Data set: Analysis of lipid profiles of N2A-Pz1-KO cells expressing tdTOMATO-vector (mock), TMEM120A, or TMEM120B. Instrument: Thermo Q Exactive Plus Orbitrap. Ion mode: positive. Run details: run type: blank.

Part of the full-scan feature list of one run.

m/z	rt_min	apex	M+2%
359.2396	7.38	2.0e4	-
418.2491	7.38	1.6e4	-
325.1617	7.38	1.4e4	-
334.1558	7.39	3.5e4	-
564.3373	7.40	4.9e4	-
308.2508	7.40	4.4e4	-
400.3053	7.40	1.5e4	-
339.1111	7.41	2.6e4	-
307.2667	7.41	1.7e4	-
636.3582	7.41	1.5e4	-
317.1291	7.42	2.1e4	-
330.2328	7.42	1.6e4	-
547.9367	7.42	1.4e4	-
375.3067	7.44	2.5e4	-
394.3522	7.44	1.7e4	-
472.2537	7.44	1.6e4	-
516.3315	7.44	1.4e4	-
317.1293	7.45	2.1e4	-
344.2048	7.45	1.9e4	-
368.3001	7.45	1.4e4	-
490.2795	7.46	2.2e4	-
410.1935	7.46	1.9e4	-
317.1717	7.47	4.0e4	-
309.1483	7.47	2.2e4	-
359.2253	7.47	1.7e4	-
565.3409	7.47	1.6e4	-
367.1900	7.49	4.9e4	-
452.1805	7.50	3.6e4	-
309.2056	7.51	1.7e4	-
556.2748	7.52	2.7e4	-
311.2209	7.52	1.8e4	-
464.1958	7.52	1.5e4	-
398.3624	7.53	2.7e4	-
452.6823	7.53	1.9e4	-
550.9114	7.53	1.7e4	-
309.2057	7.54	2.2e4	-
886.3270	7.54	1.9e4	-
447.1691	7.54	1.4e4	-
311.2207	7.55	1.6e4	-
377.1660	7.56	2.0e4	-
331.1200	7.58	1.4e4	-
430.1492	7.59	1.5e4	-
428.3002	7.60	2.0e4	-
336.1567	7.61	3.3e4	-
479.1954	7.62	2.4e4	-
389.1717	7.63	2.0e4	-
567.9147	7.63	1.6e4	-
376.3040	7.63	5.0e4	-
411.2433	7.63	1.7e4	-
433.2176	7.63	1.5e4	-
321.2460	7.64	2.3e4	-
315.2526	7.64	1.5e4	-
309.2055	7.65	2.6e4	-
424.3627	7.66	2.6e4	-
425.1485	7.66	2.4e4	-
386.1957	7.66	2.3e4	-
402.3572	7.66	1.9e4	-
476.3048	7.66	1.4e4	-
514.3095	7.67	1.8e4	-
435.1710	7.67	1.7e4	-
365.2770	7.68	5.1e4	-
355.2878	7.68	4.7e4	-
459.2933	7.68	1.7e4	-
325.2355	7.68	1.4e4	-
432.2222	7.69	5.8e4	-
460.2817	7.69	2.7e4	-
371.2395	7.69	2.7e4	-
348.2739	7.69	2.4e4	-
357.2379	7.69	2.3e4	-
454.2944	7.69	1.6e4	-
363.2311	7.69	1.5e4	-
426.2633	7.70	3.8e4	-
325.1977	7.70	3.7e4	-
443.2748	7.70	2.6e4	-
456.3318	7.70	1.4e4	-
394.9296	7.70	2.5e4	-
367.2451	7.70	1.6e4	-
547.9367	7.70	1.4e4	-
489.2089	7.71	3.3e4	-
555.3353	7.71	3.1e4	-
351.1950	7.71	2.3e4	-
500.2936	7.71	1.6e4	-
352.3052	7.71	1.5e4	-
331.1301	7.71	1.4e4	-
387.2710	7.72	5.8e4	-
512.2850	7.73	1.5e4	-
390.2844	7.73	1.4e4	-
388.3052	7.74	1.5e4	-
379.1146	7.75	1.8e4	-
365.2892	7.76	4.6e4	-
303.2719	7.76	2.5e4	-
418.2348	7.76	2.3e4	-
353.2919	7.76	2.1e4	-
374.1593	7.77	4.0e4	-
309.2055	7.77	2.9e4	-
569.3509	7.77	2.8e4	-
398.9236	7.77	2.3e4	-
339.2763	7.77	1.6e4	-
408.3103	7.77	1.5e4	-
396.9272	7.78	4.2e4	-
360.2375	7.78	2.2e4	-
348.2910	7.79	3.9e4	-
418.9086	7.79	1.6e4	-
375.1997	7.79	1.5e4	-
427.2668	7.79	1.4e4	-
340.9690	7.79	1.4e4	-
309.2054	7.80	3.5e4	-
306.2910	7.80	2.2e4	-
311.2207	7.80	2.1e4	-
441.1597	7.80	2.0e4	-
416.3001	7.80	1.7e4	-
352.2623	7.80	1.4e4	-
390.2034	7.80	1.4e4	-
330.2805	7.81	2.2e4	-
349.2579	7.81	1.7e4	-
399.2500	7.81	1.7e4	-
486.2598	7.81	1.6e4	-
402.3209	7.81	1.5e4	-
354.2267	7.81	1.5e4	-
317.2681	7.82	3.7e4	-
337.2342	7.82	3.1e4	-
333.2824	7.82	1.8e4	-
638.2937	7.82	1.5e4	-
463.1416	7.82	3.6e4	-
471.3058	7.82	2.8e4	-
357.1691	7.82	2.6e4	-
391.1637	7.82	2.5e4	-
456.2737	7.82	2.2e4	-
303.3082	7.82	2.0e4	-
374.2895	7.82	1.9e4	-
341.1407	7.82	1.7e4	-
368.2791	7.82	1.6e4	-
395.1589	7.82	1.6e4	-
392.3363	7.83	3.7e4	-
551.1893	7.83	3.6e4	-
373.1768	7.83	3.3e4	-
360.3103	7.83	1.8e4	-
456.3311	7.83	1.6e4	-
323.2201	7.83	1.5e4	-
303.2162	7.83	1.5e4	-
615.9233	7.83	1.4e4	-
441.1962	7.84	4.5e4	-
311.2040	7.84	4.2e4	-
309.2420	7.84	2.1e4	-
416.3364	7.84	2.1e4	-
390.3207	7.84	1.8e4	-
379.3240	7.84	1.7e4	-
308.2790	7.84	1.6e4	-
364.2840	7.84	1.5e4	-
456.3904	7.85	5.8e4	-
352.2688	7.85	4.3e4	-
485.0873	7.85	2.0e4	-
355.1534	7.85	1.9e4	-
367.2881	7.85	1.8e4	-
377.1914	7.85	1.8e4	-
308.2427	7.85	1.7e4	-
325.2354	7.85	1.5e4	-
402.2843	7.85	1.5e4	-
410.3469	7.85	1.4e4	-
323.2616	7.86	4.6e4	-
309.2057	7.86	3.7e4	-
353.1376	7.86	1.9e4	-
607.9575	7.86	1.9e4	-
652.3095	7.86	1.6e4	-
552.1928	7.86	1.6e4	-
315.1950	7.86	1.5e4	-
414.2397	7.86	1.4e4	-
379.1510	7.87	3.1e4	-
327.1942	7.87	1.7e4	-
462.3055	7.87	1.7e4	-
457.2899	7.88	2.7e4	-
336.2375	7.88	2.2e4	-
309.1480	7.88	1.7e4	-
515.9955	7.88	1.6e4	-
436.2532	7.88	1.6e4	-
339.2502	7.88	1.4e4	-
372.1353	7.89	3.8e4	-
350.2895	7.89	2.8e4	-
393.1290	7.89	2.6e4	-
589.9472	7.89	2.5e4	-
301.2368	7.89	1.8e4	-
307.2666	7.89	1.4e4	-
315.1560	7.90	5.4e4	-
480.9429	7.90	1.8e4	-
413.2292	7.91	4.9e4	-
343.1310	7.91	3.4e4	-
306.2350	7.91	2.9e4	-
323.0674	7.91	2.3e4	-
455.9020	7.91	2.2e4	-
372.1800	7.91	1.9e4	-
438.3419	7.91	1.8e4	-
333.1186	7.91	1.7e4	-
317.1717	7.91	1.5e4	-
352.1597	7.91	1.4e4	-
544.8283	7.91	1.4e4	-
488.9228	7.92	3.5e4	-
315.0925	7.92	3.2e4	-
514.8989	7.92	2.6e4	-
398.3258	7.92	2.6e4	-
347.9693	7.92	2.0e4	-
320.2790	7.92	1.5e4	-
315.2525	7.92	1.4e4	-
500.3340	7.93	4.9e4	-
365.1912	7.93	2.2e4	-
328.2840	7.93	1.7e4	-
652.0040	7.93	1.7e4	-
428.3366	7.93	1.5e4	-
386.2530	7.94	5.7e4	-
514.3497	7.94	5.1e4	-
337.0743	7.94	3.2e4	-
372.2350	7.94	2.8e4	-
374.3046	7.94	2.8e4	-
404.3350	7.94	2.6e4	-
538.4936	7.94	2.6e4	-
360.3100	7.94	2.1e4	-
386.1954	7.94	2.0e4	-
376.2687	7.94	1.7e4	-
446.2378	7.94	1.7e4	-
359.2183	7.94	1.4e4	-
332.1193	7.95	4.5e4	-
322.9157	7.95	2.3e4	-
432.2949	7.95	2.1e4	-
374.2531	7.95	1.8e4	-
428.3730	7.95	1.7e4	-
329.1717	7.95	1.7e4	-
364.2686	7.95	1.6e4	-
384.2736	7.95	1.4e4	-
344.1041	7.95	5.0e4	-
314.2320	7.95	3.4e4	-
328.2113	7.95	3.0e4	-
326.1955	7.95	2.5e4	-
400.1666	7.95	2.2e4	-
501.3373	7.95	2.1e4	-
524.4780	7.95	2.1e4	-
519.9895	7.95	2.0e4	-
330.2997	7.95	1.6e4	-
472.3626	7.95	1.5e4	-
474.8349	7.95	1.4e4	-
476.9487	7.96	5.2e4	-
354.2632	7.96	4.4e4	-
321.1485	7.96	3.3e4	-
386.2318	7.96	3.1e4	-
358.2006	7.96	2.5e4	-
384.3100	7.96	2.4e4	-
370.2580	7.96	1.8e4	-
316.1539	7.96	1.8e4	-
354.0975	7.96	1.6e4	-
454.9084	7.96	1.6e4	-
342.3360	7.96	1.4e4	-
884.7466	7.97	4.3e4	-
621.9729	7.97	3.7e4	-
481.9365	7.97	3.6e4	-
348.3102	7.97	2.4e4	-
312.2162	7.97	2.0e4	-
426.3420	7.97	1.9e4	-
342.2270	7.98	3.8e4	-
658.9958	7.98	2.2e4	-
304.2265	7.98	2.1e4	-
398.2892	7.98	1.7e4	-
459.3549	7.99	4.4e4	-
318.9215	7.99	3.3e4	-
367.2449	7.99	3.0e4	-
886.7436	7.99	2.8e4	-
372.2738	7.99	2.7e4	-
338.2321	7.99	2.5e4	-
347.1822	7.99	2.5e4	-
388.2686	7.99	2.5e4	-
416.2999	7.99	2.2e4	-
342.2632	7.99	1.6e4	-
332.2425	7.99	1.5e4	-
322.2371	8.00	4.0e4	-
331.1727	8.00	3.0e4	-
655.9979	8.00	2.5e4	-
309.1819	8.00	2.3e4	-
489.9610	8.00	2.2e4	-
388.3203	8.00	2.2e4	-
442.3883	8.00	2.0e4	-
463.3451	8.00	1.9e4	-
402.2841	8.00	1.9e4	-
344.2423	8.01	2.9e4	-
459.8638	8.01	2.3e4	-
572.4358	8.01	2.1e4	-
305.2107	8.01	1.9e4	-
444.3310	8.01	1.6e4	-
458.3467	8.01	1.5e4	-
303.2312	8.01	1.4e4	-
386.3257	8.02	4.0e4	-
459.9325	8.02	4.0e4	-
740.4314	8.02	3.9e4	-
309.2043	8.02	3.7e4	-
494.9139	8.02	3.1e4	-
416.3726	8.02	2.8e4	-
350.1378	8.02	2.7e4	-
377.2163	8.02	2.5e4	-
386.2894	8.02	2.2e4	-
309.2781	8.02	2.2e4	-
348.9892	8.02	2.1e4	-
452.3211	8.02	1.9e4	-
591.2498	8.02	1.8e4	-
414.3208	8.02	1.5e4	-
441.3609	8.02	3.6e4	-
372.3101	8.02	3.4e4	-
350.2530	8.02	3.3e4	-
348.2374	8.02	2.4e4	-
546.8254	8.02	2.2e4	-
382.2945	8.02	1.8e4	-
549.8994	8.02	1.7e4	-
649.2396	8.02	1.7e4	-
363.1936	8.02	1.4e4	-
321.2629	8.03	4.2e4	-
623.9725	8.03	1.7e4	-
330.0078	8.03	1.7e4	-
437.8819	8.04	3.1e4	-
517.9924	8.04	3.0e4	-
327.2523	8.04	2.6e4	-
368.2788	8.04	2.2e4	-
339.2930	8.04	2.0e4	-
402.3567	8.04	1.9e4	-
323.2574	8.04	1.4e4	-
472.8376	8.05	4.4e4	-
302.2320	8.05	3.3e4	-
346.2581	8.05	3.1e4	-
510.9049	8.05	2.4e4	-
480.9427	8.05	2.0e4	-
372.3467	8.05	1.9e4	-
390.2841	8.05	1.7e4	-
367.2880	8.05	1.4e4	-
328.3202	8.06	5.8e4	-
439.2278	8.06	5.5e4	-
474.9517	8.06	3.4e4	-
882.7493	8.06	3.1e4	-
373.2193	8.06	2.8e4	-
340.2841	8.06	1.9e4	-
340.2326	8.06	1.6e4	-
615.9229	8.06	1.5e4	-
320.9185	8.07	3.9e4	-
438.8755	8.07	3.7e4	-
300.1645	8.07	3.5e4	-
308.1850	8.07	3.5e4	-
840.5661	8.07	2.9e4	-
535.9194	8.07	2.1e4	-
357.2378	8.07	2.0e4	-
320.2788	8.07	2.0e4	-
374.3255	8.07	1.8e4	-
547.9360	8.07	1.8e4	-
320.2061	8.07	1.5e4	-
492.9169	8.08	5.4e4	-
478.9458	8.08	4.2e4	-
382.1125	8.08	3.7e4	-
451.2582	8.08	3.3e4	-
358.2583	8.08	2.2e4	-
491.9579	8.08	2.2e4	-
371.3146	8.08	1.5e4	-
534.8729	8.08	1.5e4	-
550.9109	8.08	1.4e4	-
512.9019	8.08	3.3e4	-
437.2426	8.08	3.3e4	-
447.2825	8.08	3.0e4	-
544.8279	8.08	2.7e4	-
375.0192	8.08	2.1e4	-
457.0934	8.09	4.2e4	-
332.1906	8.09	3.6e4	-
352.3202	8.09	3.3e4	-
442.2580	8.09	3.1e4	-
406.3519	8.09	2.9e4	-
880.7525	8.09	2.3e4	-
319.2258	8.09	2.2e4	-
505.9740	8.09	1.9e4	-
308.2425	8.09	1.6e4	-
310.2735	8.09	1.6e4	-
349.2574	8.09	1.5e4	-
410.3621	8.09	1.4e4	-
307.2625	8.09	1.4e4	-
463.9268	8.10	5.4e4	-
796.5400	8.10	4.8e4	-
500.3127	8.10	3.8e4	-
345.2628	8.10	2.5e4	-
465.9238	8.10	2.4e4	-
321.2034	8.10	2.1e4	-
626.9692	8.10	2.1e4	-
329.2678	8.10	1.8e4	-
486.2970	8.11	3.1e4	-
334.3372	8.11	2.9e4	-
311.1821	8.11	2.3e4	-
301.2366	8.11	2.1e4	-
341.2292	8.11	2.0e4	-
346.9708	8.11	1.9e4	-
356.2423	8.11	1.9e4	-
329.1529	8.11	1.6e4	-
411.0240	8.11	1.4e4	-
447.1381	8.12	4.3e4	-
416.2190	8.12	2.7e4	-
329.1715	8.12	2.6e4	-
356.2060	8.12	2.5e4	-
376.2687	8.12	1.8e4	-
471.2693	8.13	3.7e4	-
460.8574	8.13	2.7e4	-
797.5434	8.13	1.8e4	-
343.2446	8.13	1.8e4	-
308.2060	8.13	1.7e4	-
